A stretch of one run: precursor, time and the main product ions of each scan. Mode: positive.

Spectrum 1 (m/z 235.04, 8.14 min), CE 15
strong (>30%): 202.89 194.03 174.27 159.84 139.94 138.94 122.95 111.02 93.86 57.61
medium (5-30%): 235.04 214.07 194.73 166.90 165.95 156.95 152.10 146.53 136.08 122.94 93.25 92.16

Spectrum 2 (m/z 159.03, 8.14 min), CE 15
strong (>30%): 159.03 133.00 131.04 129.03 122.65 117.99 117.02 113.00 112.99 97.06 97.00 89.03 88.02 87.02 86.00 85.00 81.06 80.05 62.99
medium (5-30%): 116.99 114.21 102.00

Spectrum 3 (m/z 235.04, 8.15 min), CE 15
strong (>30%): 235.04 229.68 221.09 217.02 194.96 164.95 138.94 64.54
medium (5-30%): 208.57 202.25 195.53 192.43 144.52 140.94 117.08 57.10

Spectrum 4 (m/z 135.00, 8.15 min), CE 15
strong (>30%): 132.63 118.38 117.56 102.03 99.47 94.80 90.02 87.70 83.27 78.71 71.55 65.07 62.24 60.97 60.09 58.75 57.37 54.86 53.70 53.47 51.85
medium (5-30%): 135.00 127.01 91.01 90.13 78.98 75.88 61.02

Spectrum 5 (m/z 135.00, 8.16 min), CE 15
strong (>30%): 109.64 109.14 92.40

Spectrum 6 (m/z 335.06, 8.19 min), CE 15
strong (>30%): 261.03 156.95 138.94
medium (5-30%): 314.77 289.74 253.54 232.86 220.90 218.99 204.88 202.96 202.89 200.98 200.98 193.60 164.95 162.97 159.03 140.95 139.94 122.94 119.26 99.68 88.59 79.05 78.98 74.18 54.57

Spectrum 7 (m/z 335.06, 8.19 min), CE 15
strong (>30%): 138.94
medium (5-30%): 309.15 261.03 235.31 220.90 218.99 204.89 200.99 200.89 190.97 190.96 177.96 176.98 166.97 164.95 164.95 162.97 156.95 148.96 146.98 146.94 144.96 139.94 138.06 131.00 124.07 122.95 78.98

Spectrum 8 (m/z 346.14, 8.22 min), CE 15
strong (>30%): 346.14 165.11
medium (5-30%): 345.99 336.87 322.14 311.29 288.08 261.03 255.80 242.30 226.97 218.99 208.03 188.98 188.35 182.37 176.99 162.72 151.10 139.29 138.94 134.94 124.04 122.07 101.78 73.55 71.41 56.91

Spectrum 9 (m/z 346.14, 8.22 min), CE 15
strong (>30%): 346.14
medium (5-30%): 346.15 328.13 313.04 261.03 218.99 209.80 200.98 192.12 190.96 182.98 180.98 177.60 164.95 156.94 152.10 146.95 138.94 138.09 136.07 122.95 122.94 106.06 98.57 96.96 91.05 80.05 50.03

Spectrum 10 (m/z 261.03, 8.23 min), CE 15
strong (>30%): 222.49 192.06 169.49 167.79 164.38 162.97 135.00 105.34 93.31 92.10 74.02 67.90 65.36 61.19 55.44 52.64
medium (5-30%): 245.25 220.40 204.90 203.48 168.05 122.95 114.92 85.90 79.98 62.99 62.34 52.42

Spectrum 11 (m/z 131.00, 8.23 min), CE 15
strong (>30%): 114.00 113.00
medium (5-30%): 62.67 59.65

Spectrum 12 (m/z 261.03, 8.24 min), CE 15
strong (>30%): 218.99 202.89 200.98 194.54 180.98 176.95 164.97 162.97 147.01 140.12 134.45 105.94 78.98 78.70 71.05
medium (5-30%): 227.06 202.96 176.98 160.95 140.95 122.95 102.98

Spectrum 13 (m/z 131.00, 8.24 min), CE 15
strong (>30%): 106.65 106.36 98.21 78.98 60.44

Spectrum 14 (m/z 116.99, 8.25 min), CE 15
strong (>30%): 113.46 112.75 112.20 111.36 110.98 108.64 104.86 98.05 97.92 87.10 84.91 74.13 72.91 70.69 68.03 63.62 62.71 56.97 56.27 54.51
medium (5-30%): 113.25 107.87 99.81 63.77 63.04 53.09

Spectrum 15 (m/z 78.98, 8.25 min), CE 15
strong (>30%): 65.94

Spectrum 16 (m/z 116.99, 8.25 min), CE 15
strong (>30%): 96.20

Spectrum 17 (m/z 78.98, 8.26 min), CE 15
strong (>30%): 60.63 56.23

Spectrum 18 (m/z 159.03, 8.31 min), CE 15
strong (>30%): 159.04 159.03 152.44 149.44 147.08 130.08 129.03 125.96 120.64 116.99 115.74 109.91 107.67 103.01 91.71 87.02 87.02 86.34 83.98 83.21 80.55 80.37 79.84 78.98 67.05 66.77 51.48 50.11

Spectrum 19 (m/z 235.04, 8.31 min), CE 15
strong (>30%): 140.95 138.94
medium (5-30%): 221.00 219.78 217.03 202.70 189.05 181.05 173.40 167.30 165.95 164.95 157.93 152.10 129.06 122.94 121.75 120.93 92.99 78.16 56.34

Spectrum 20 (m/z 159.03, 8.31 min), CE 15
strong (>30%): 159.04 131.00 118.99 118.00 116.99 112.99 85.00 62.98
medium (5-30%): 127.01 116.99 110.98 101.00 100.99

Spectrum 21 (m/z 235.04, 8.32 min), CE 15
strong (>30%): 235.17 235.03 232.56 217.03 207.13 199.02 198.95 197.27 194.96 174.17 164.95 164.95 161.03 156.95 138.94 101.00 78.98 74.09
medium (5-30%): 156.95

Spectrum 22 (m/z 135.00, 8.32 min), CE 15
strong (>30%): 135.00 131.57 120.92 117.97 117.34 114.54 104.31 100.16 94.54 84.71 83.89 83.62 83.30 76.29 75.78 63.67 63.04 62.43 59.12 57.90 56.16 54.59 52.04
medium (5-30%): 62.05

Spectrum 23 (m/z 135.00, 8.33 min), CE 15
strong (>30%): 135.00 104.99 103.16 57.09

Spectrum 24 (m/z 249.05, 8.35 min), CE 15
strong (>30%): 249.05 229.60 218.59 218.28 204.60 184.31 169.99 158.87 155.98 152.14 143.31 134.95 130.18 122.46 111.16 108.72 106.36 100.17 99.17 96.02 95.49 89.98 86.21 74.20 69.12 66.01 65.06 64.01

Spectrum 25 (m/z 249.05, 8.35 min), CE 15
strong (>30%): 249.05 183.02 61.40
medium (5-30%): 230.32 210.84 176.40 166.28 138.94 137.44 128.96 104.40 101.60 68.11 66.01 64.24 61.00 54.01

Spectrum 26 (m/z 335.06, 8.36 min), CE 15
strong (>30%): 261.03 218.99 159.03 156.95 138.94
medium (5-30%): 335.06 332.50 291.10 262.04 219.99 216.98 194.96 190.96 176.95 174.97 166.93 164.95 159.39 152.65 148.96 140.97 140.95 131.01 131.00 122.95 107.05 91.77 88.64

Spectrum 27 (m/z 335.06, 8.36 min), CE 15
strong (>30%): 138.94 122.95
medium (5-30%): 302.50 263.03 261.03 236.60 220.89 218.99 203.00 202.96 202.89 200.98 194.96 190.96 188.98 188.63 178.96 164.95 162.97 159.03 156.95 149.96 140.96 120.93 104.94 81.06 78.98 62.99

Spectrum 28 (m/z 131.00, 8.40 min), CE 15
strong (>30%): 123.09 118.72 117.98 108.71 103.77 101.00 100.17 97.78 94.91 90.69 87.48 87.00 83.88 74.94 73.99 71.41 70.46 70.16 61.52 60.48 58.64 56.99 53.14 52.60 52.10
medium (5-30%): 121.85

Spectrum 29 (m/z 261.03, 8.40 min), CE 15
strong (>30%): 250.15 248.04 243.15 234.06 228.06 227.06 218.05 190.44 183.59 179.91 169.47 162.97 161.93 142.95 122.95 118.91 104.94 102.05 84.83 81.02 80.21 78.98 78.98 71.33 68.67 66.61 57.35 51.11

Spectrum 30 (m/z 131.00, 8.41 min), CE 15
strong (>30%): 125.12 103.48 100.92 85.42 78.98 74.51 73.43 72.93 67.56 60.38 60.35
medium (5-30%): 103.48

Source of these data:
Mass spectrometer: Waters SYNAPT G2-S
